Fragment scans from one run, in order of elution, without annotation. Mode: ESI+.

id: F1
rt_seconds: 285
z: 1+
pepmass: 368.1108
m_z: [368.1105, 350.0995, 340.0761, 125.1305]
rel_int: [100, 13, 1, 1]

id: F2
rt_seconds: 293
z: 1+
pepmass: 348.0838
m_z: [307.0026, 348.0842, 320.0527, 276.0633]
rel_int: [100, 59, 12, 8]

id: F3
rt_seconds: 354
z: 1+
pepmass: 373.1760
m_z: [300.0866, 282.0760, 328.1178]
rel_int: [100, 26, 12]

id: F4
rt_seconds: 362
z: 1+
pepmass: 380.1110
m_z: [334.1049, 312.1232, 380.1108, 284.0921]
rel_int: [100, 97, 18, 11]

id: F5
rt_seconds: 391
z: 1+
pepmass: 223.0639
m_z: [223.0637, 149.0231, 209.0120, 207.0306, 91.0579, 140.1182, 122.0716, 109.0761, 137.1069, 114.1031, 147.8242, 137.0960]
rel_int: [100, 16, 15, 10, 9, 7, 7, 7, 7, 7, 6, 5]

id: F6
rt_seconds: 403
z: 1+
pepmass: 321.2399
m_z: [321.2391, 112.8957, 91.0547, 95.0857, 96.9220, 112.0874, 111.0919, 89.0600, 80.9480, 125.1068, 315.3151, 242.0956, 85.0765]
rel_int: [100, 5, 3, 3, 2, 2, 2, 2, 2, 2, 2, 2, 2]

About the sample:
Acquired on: Q Exactive
Preparation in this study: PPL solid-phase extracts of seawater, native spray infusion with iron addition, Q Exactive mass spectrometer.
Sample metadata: method: native spray with iron addition, Q Exactive; run type: pooled QC
Dataset: CCE 2017 Functional Metabolomics (Native Spray - Iron Addition)
MassIVE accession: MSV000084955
